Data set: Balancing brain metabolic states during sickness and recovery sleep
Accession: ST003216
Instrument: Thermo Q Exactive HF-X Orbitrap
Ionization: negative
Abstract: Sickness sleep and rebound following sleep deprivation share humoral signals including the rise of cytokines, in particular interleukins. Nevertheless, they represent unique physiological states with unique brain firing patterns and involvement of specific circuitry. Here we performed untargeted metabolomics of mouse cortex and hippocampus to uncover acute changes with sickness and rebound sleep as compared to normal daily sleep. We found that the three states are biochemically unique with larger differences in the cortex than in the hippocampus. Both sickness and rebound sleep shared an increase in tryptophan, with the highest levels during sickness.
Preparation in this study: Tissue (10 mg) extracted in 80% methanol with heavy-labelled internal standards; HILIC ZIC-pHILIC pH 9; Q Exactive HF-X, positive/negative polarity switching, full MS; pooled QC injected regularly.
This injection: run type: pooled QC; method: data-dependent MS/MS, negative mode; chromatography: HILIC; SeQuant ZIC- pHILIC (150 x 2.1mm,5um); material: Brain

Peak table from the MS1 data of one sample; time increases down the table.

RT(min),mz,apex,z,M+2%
9.16,250.010,5.3e5,-,-
9.16,404.104,5.1e5,-,-
9.17,182.059,5.0e6,-,-
9.17,146.032,3.2e6,-,-
9.17,96.969,2.8e6,-,-
9.17,130.051,2.5e6,-,-
9.17,329.112,1.0e6,-,-
9.17,204.051,5.1e5,-,-
9.19,132.030,1.8e6,-,-
9.19,382.550,6.9e5,-,-
9.19,411.093,5.5e5,-,-
9.19,343.057,5.2e5,-,-
9.20,115.076,5.6e6,1,-
9.20,138.019,4.2e6,-,-
9.20,158.952,3.3e6,-,-
9.20,80.975,1.5e6,-,-
9.20,258.877,9.2e5,-,-
9.20,292.062,6.1e5,-,-
9.20,143.970,5.2e5,-,-
9.21,93.034,4.4e6,-,-
9.21,264.041,3.2e6,1,-
9.21,178.054,2.4e6,-,-
9.21,181.900,2.2e6,-,-
9.21,151.040,9.4e5,-,-
9.21,346.022,8.7e5,-,-
9.21,184.938,6.9e5,-,-
9.21,282.890,4.7e5,-,-
9.22,96.969,5.1e6,-,-
9.22,122.985,1.9e6,1,-
9.22,147.030,1.5e6,-,-
9.22,95.962,1.5e6,-,-
9.22,194.879,1.4e6,-,-
9.22,428.004,8.6e5,-,-
9.24,157.123,5.0e6,-,-
9.24,115.076,4.4e6,1,-
9.24,115.003,2.4e6,-,-
9.24,152.012,1.9e6,-,-
9.24,286.895,9.3e5,-,-
9.24,82.979,5.3e5,-,-
9.25,114.019,4.8e6,-,-
9.25,244.938,9.8e5,-,-
9.27,112.040,3.6e6,-,-
9.27,222.923,3.4e6,-,-
9.27,204.913,1.5e6,-,-
9.28,256.023,4.7e6,1,-
9.28,181.900,2.7e6,-,-
9.28,178.905,1.1e6,-,-
9.28,162.889,1.0e6,-,-
9.28,439.089,7.3e5,-,-
9.29,104.035,5.0e6,-,-
9.29,296.030,1.5e6,-,-
9.29,182.898,7.5e5,-,-
9.31,174.047,3.4e6,-,-
9.31,86.517,2.2e6,-,-
9.31,174.053,2.0e6,-,-
9.31,160.061,1.8e6,-,-
9.31,174.032,1.6e6,-,-
9.31,89.044,1.1e6,-,-
9.31,130.063,5.8e5,-,-
9.31,357.107,5.5e5,-,-
9.32,174.083,1.9e6,-,-
9.32,397.114,5.8e5,-,-
9.32,140.012,5.7e5,-,-
9.32,84.045,5.4e5,-,-
9.33,389.097,1.8e6,1,-
9.34,349.089,5.3e6,1,-
9.34,143.108,4.2e6,-,-
9.34,133.061,6.4e5,-,-
9.34,411.078,6.2e5,-,-
9.34,133.027,6.2e5,-,-
9.36,115.076,5.5e6,-,-
9.36,108.042,8.5e5,-,-
9.36,429.104,7.7e5,-,-
9.36,532.155,7.4e5,-,-
9.36,132.473,6.0e5,-,-
9.36,131.590,5.7e5,-,-
9.36,105.970,5.2e5,-,-
9.37,137.040,4.3e6,-,-
9.37,74.025,2.7e6,-,-
9.37,71.014,7.0e5,-,-
9.37,572.163,4.8e5,-,-
9.38,91.022,5.7e6,-,-
9.38,273.038,2.1e6,-,-
9.38,371.071,1.8e6,1,-
9.38,274.970,6.6e5,-,-
9.38,130.039,5.4e5,-,-
9.39,225.099,5.1e6,1,-
9.39,161.045,7.8e5,-,-
9.39,313.974,6.2e5,-,-
9.41,156.030,6.1e6,-,-
9.41,101.061,5.3e6,-,-
9.41,231.955,1.8e6,-,-
9.41,156.946,1.7e6,-,-
9.41,274.966,1.3e6,-,-
9.41,205.960,7.9e5,-,-
9.41,320.987,6.8e5,-,-
9.42,73.029,2.6e6,-,-
9.42,115.921,1.1e6,-,-
9.43,121.029,4.6e6,-,-
9.43,89.024,1.6e6,-,-
9.43,271.971,7.0e5,-,-
9.43,386.062,4.9e5,-,-
9.45,157.123,5.1e6,-,-
9.45,93.034,4.3e6,-,-
9.45,219.175,3.2e6,-,-
9.45,129.092,3.0e6,-,-
9.46,174.956,5.1e6,-,-
9.46,346.054,3.9e6,1,-
9.46,368.036,5.1e5,-,-
9.48,300.049,1.6e6,1,-
9.48,304.044,7.2e5,-,-
9.48,351.006,5.2e5,-,-
9.48,103.004,5.1e5,-,-
9.48,212.962,4.8e5,-,-
9.49,343.020,5.2e6,1,3
9.49,194.906,3.7e6,-,-
9.49,96.970,2.0e6,-,-
9.49,135.030,2.0e6,-,-
9.49,89.024,1.3e6,-,-
9.49,271.932,1.2e6,1,-
9.49,248.984,1.2e6,-,-
9.49,252.988,5.2e5,-,-
9.51,117.019,5.9e6,-,-
9.51,402.987,5.8e5,-,-
9.51,268.937,5.2e5,-,-
9.52,115.076,5.3e6,-,-
9.52,105.989,1.3e6,-,-
9.52,348.909,8.1e5,1,-
9.53,101.061,4.9e6,-,-
9.53,138.020,4.5e6,-,-
9.53,93.034,4.4e6,-,-
9.53,87.045,3.8e6,-,-
9.53,495.042,3.1e6,1,4
9.53,129.092,2.9e6,-,-
9.53,229.012,2.8e6,-,-
9.53,147.030,8.2e5,-,-
9.53,76.970,7.5e5,-,-
9.53,131.082,6.4e5,-,-
9.55,274.104,2.1e6,1,-
9.55,115.040,1.1e6,-,-
9.56,422.954,4.4e6,1,-
9.56,428.026,2.3e6,1,-
9.56,84.009,1.9e6,-,-
9.56,487.100,1.9e6,1,5
9.56,647.065,1.2e6,1,-
9.56,174.088,1.1e6,-,-
9.56,405.010,5.2e5,-,-
9.58,118.022,1.8e6,-,-
9.58,211.001,5.7e5,-,-
9.58,498.993,5.3e5,-,-
9.58,401.006,4.9e5,-,-
9.58,118.927,4.8e5,-,-
9.59,194.906,4.8e6,-,-
9.59,195.906,6.8e5,1,-
9.59,272.883,6.4e5,-,-
9.61,115.076,5.5e6,-,-
9.61,101.061,4.9e6,-,-
9.61,157.123,4.8e6,-,-
9.61,229.012,4.5e6,1,2
9.61,168.991,2.4e6,-,-
9.61,117.929,1.5e6,-,-
9.61,216.854,9.2e5,-,-
9.61,334.125,8.1e5,1,-
9.61,328.937,5.1e5,-,-
9.62,91.022,5.8e6,-,-
9.62,96.970,4.5e6,-,-
9.62,174.957,4.3e6,-,-
9.62,93.034,4.2e6,-,-
9.62,87.045,3.6e6,-,-
9.62,73.029,3.2e6,-,-
9.62,99.009,8.6e5,-,-
9.62,493.027,7.7e5,1,-
9.65,278.528,1.1e6,-,-
9.67,91.022,5.9e6,-,-
9.67,143.108,3.8e6,-,-
9.67,210.028,8.8e5,-,-
9.67,258.038,8.5e5,1,-
9.67,246.968,5.3e5,-,-
9.68,96.970,5.8e6,-,-
9.68,129.092,2.8e6,-,-
9.68,338.989,9.5e5,-,-
9.68,269.916,7.3e5,1,-
9.69,138.020,4.2e6,-,-
9.69,78.959,3.6e6,-,-
9.69,346.893,5.7e5,1,-
9.71,129.019,5.6e6,1,-
9.71,210.028,5.5e6,-,-
9.71,121.029,4.5e6,-,-
9.71,80.975,1.6e6,-,-
9.72,302.533,2.9e6,2,-
9.72,246.955,1.7e6,1,6
9.72,156.946,1.5e6,-,-
9.72,89.024,1.2e6,-,-
9.72,275.125,1.1e6,1,-
9.72,253.050,7.5e5,1,-
9.72,259.022,7.2e5,1,-
9.72,114.934,6.8e5,-,-
9.72,306.940,4.7e5,-,-
9.74,247.031,1.6e6,-,-
9.74,103.040,9.6e5,-,-
9.74,67.343,5.1e5,-,-
9.75,121.029,4.5e6,-,-
9.75,78.959,4.5e6,-,-
9.75,309.954,5.1e5,-,-
9.76,93.034,4.5e6,-,-
9.76,88.040,9.2e5,-,-
9.78,613.140,1.3e6,1,-
9.78,273.038,8.9e5,-,-
9.78,230.114,5.3e5,-,-
9.78,637.058,4.6e5,-,-
9.79,239.034,1.1e6,1,-
9.79,243.027,8.1e5,1,-
9.81,140.012,4.4e6,-,-
9.81,504.000,8.7e5,1,-
9.81,448.004,5.6e5,-,-
9.82,91.022,6.0e6,-,-
9.82,87.045,3.6e6,-,-
9.82,346.056,2.9e6,1,-
9.82,129.092,2.8e6,-,-
9.82,212.507,1.3e6,-,-
9.82,525.947,1.1e6,1,-
9.82,853.053,7.5e5,1,-
9.82,290.968,6.4e5,-,-
9.82,106.507,4.9e5,-,-
9.84,134.047,2.6e6,1,-
9.84,173.016,2.0e6,2,-
9.84,774.070,6.1e5,1,-
9.84,274.882,4.9e5,-,-
9.85,101.061,5.1e6,-,-
9.85,138.020,4.2e6,-,-
9.85,143.108,3.7e6,-,-
9.85,105.989,1.3e6,-,-
9.85,446.965,1.0e6,-,-
9.87,115.076,5.4e6,-,-
9.87,121.029,4.5e6,-,-
9.87,135.030,3.3e6,-,-
9.87,84.009,2.0e6,-,-
9.87,112.051,1.6e6,-,-
9.87,101.024,1.3e6,1,-
9.87,328.937,1.3e6,1,-
9.88,145.014,2.7e6,1,-
9.88,488.059,9.4e5,1,-
9.88,207.014,6.9e5,-,-
9.88,303.013,4.9e5,-,-
9.90,281.031,4.8e6,1,2
9.90,237.989,4.2e6,-,-
9.90,196.895,3.7e6,-,-
9.90,239.937,1.8e6,-,-
9.92,445.017,9.7e5,1,-
9.92,219.978,7.8e5,-,-
9.94,335.965,9.3e5,-,-
9.94,139.998,7.3e5,-,-
9.94,296.820,6.4e5,1,-
9.94,140.015,5.3e5,-,-
9.95,197.895,3.0e6,-,-
9.97,219.175,3.4e6,-,-
9.97,156.946,2.5e6,-,-
9.97,178.884,2.3e6,-,-
9.97,98.974,2.3e6,-,-
9.97,672.939,4.8e5,-,-
9.97,140.025,4.8e5,-,-
9.98,80.963,7.1e5,-,-
9.98,457.888,6.5e5,-,-
9.98,433.942,6.0e5,-,-
9.99,112.051,1.6e6,-,-
9.99,87.009,1.1e6,-,-
9.99,531.919,8.5e5,-,-
9.99,194.939,5.5e5,-,-
10.00,180.059,4.3e6,-,-
10.00,159.965,5.0e5,-,-
10.02,161.045,4.5e6,1,-
10.02,158.925,3.6e6,-,-
10.02,133.014,1.7e6,-,-
10.02,629.896,4.6e5,-,-
10.03,143.108,3.4e6,-,-
10.03,229.012,3.2e6,1,-
10.03,333.059,1.3e6,1,-
10.03,179.075,7.7e5,-,-
10.03,586.854,5.4e5,-,-
10.04,322.044,4.5e6,1,-
10.04,96.977,3.2e6,-,-
10.04,96.961,3.0e6,-,-
10.04,96.972,2.7e6,-,-
10.04,96.967,1.4e6,-,-
10.04,488.877,1.3e6,-,-
10.04,97.248,1.2e6,-,-
10.04,96.692,1.2e6,-,-
10.04,96.973,1.1e6,-,-
10.04,420.021,9.7e5,-,-
10.04,78.953,7.9e5,-,-
10.04,96.966,7.5e5,-,-
10.04,78.965,7.3e5,-,-
10.04,96.973,6.9e5,-,-
10.04,78.960,6.7e5,-,-
10.04,96.975,5.8e5,-,-
10.04,194.156,5.4e5,-,-
10.04,195.741,5.2e5,-,-
10.06,161.045,5.4e6,1,-
10.06,390.900,4.9e6,-,-
10.06,73.029,2.3e6,-,-
10.06,125.024,1.5e6,-,-
10.06,194.969,1.1e6,-,-
10.06,105.970,6.9e5,-,-
10.06,176.931,5.1e5,-,-
10.07,115.076,5.5e6,-,-
10.07,121.029,4.7e6,-,-
10.07,512.823,4.2e6,1,3
10.07,277.033,4.0e6,1,-
10.07,87.009,2.2e6,-,-
10.07,316.869,1.3e6,-,-
10.07,398.886,1.0e6,-,-
10.07,99.009,8.0e5,-,-
10.07,141.019,7.9e5,-,-
10.07,194.953,7.7e5,-,-
10.07,326.989,7.6e5,-,-
10.07,412.882,5.7e5,-,-
10.07,202.932,5.0e5,-,-
10.07,78.961,4.8e5,-,-
10.07,298.858,4.7e5,-,-
10.09,197.895,3.9e6,-,-
10.09,156.946,3.9e6,-,-
10.09,115.003,2.6e6,-,-
10.09,272.933,1.5e6,-,-
10.10,84.009,2.1e6,-,-
10.10,254.913,1.5e6,-,-
10.10,610.800,1.1e6,-,-
10.10,194.925,9.2e5,-,-
10.10,133.001,8.0e5,-,-
10.10,179.037,7.4e5,-,-
10.10,285.019,5.0e5,-,-
10.11,89.024,2.5e6,-,-
10.11,314.905,8.9e5,-,-
10.11,86.975,5.4e5,-,-
10.12,178.884,2.6e6,-,-
10.12,334.879,1.9e6,1,-
10.12,194.900,1.8e6,-,-
10.12,198.893,9.2e5,-,-
10.12,308.057,7.1e5,-,-
10.12,370.910,6.7e5,-,-
10.14,87.045,3.8e6,-,-
10.14,216.928,1.5e6,-,-
10.14,236.903,8.2e5,-,-
10.15,356.999,1.9e6,1,-
10.15,238.977,1.1e6,-,-
10.15,394.856,6.3e5,-,-
10.15,198.899,4.9e5,-,-
10.17,132.569,1.2e6,-,-
10.17,133.462,1.2e6,-,-
10.17,71.014,7.0e5,-,-
10.18,115.076,5.0e6,-,-
10.18,275.021,3.7e6,1,-
10.18,230.991,2.0e6,-,-
10.18,72.993,5.8e5,-,-
10.19,89.024,4.1e6,1,-
10.19,274.025,9.2e5,-,-
10.19,115.921,5.6e5,-,-
10.19,358.948,5.2e5,-,-
10.21,560.140,1.0e6,1,-
10.21,231.135,9.4e5,-,-
10.22,157.123,5.2e6,-,-
10.22,138.019,4.4e6,1,-
10.22,73.029,2.3e6,-,-
10.22,232.939,1.9e6,1,-
10.22,133.027,1.4e6,-,-
10.22,133.005,5.9e5,-,-
10.24,101.061,5.1e6,-,-
10.24,143.108,4.0e6,-,-
10.24,129.092,3.0e6,-,-
10.24,331.948,6.2e5,-,-
10.24,133.020,5.4e5,-,-
10.25,115.076,5.7e6,-,-
10.25,176.936,4.1e6,-,-
10.26,73.029,2.3e6,-,-
10.26,221.060,1.5e6,1,-
10.26,112.052,1.4e6,-,-
10.32,73.029,2.3e6,-,-
10.32,189.052,4.8e5,-,-
10.33,117.929,1.1e6,-,-
10.33,105.989,1.1e6,-,-
10.33,168.991,4.9e5,-,-
10.35,121.029,4.7e6,-,-
10.35,289.033,2.2e6,1,-
10.35,135.030,2.2e6,1,-
10.35,296.820,1.9e6,1,6
10.35,174.947,9.8e5,-,-
10.35,207.014,5.4e5,-,-
10.36,115.076,5.3e6,-,-
10.36,93.034,4.6e6,-,-
10.36,219.175,3.1e6,-,-
10.36,84.009,1.9e6,-,-
10.36,306.940,4.9e5,-,-
10.36,205.035,4.8e5,1,-
10.38,319.043,1.6e6,1,-
10.38,274.872,8.3e5,-,-
10.44,282.020,1.1e6,2,-
10.45,89.024,1.3e6,-,-
10.46,205.895,6.2e5,-,-
10.48,121.029,4.5e6,-,-
10.48,151.040,7.3e5,-,-
10.49,84.009,1.8e6,-,-
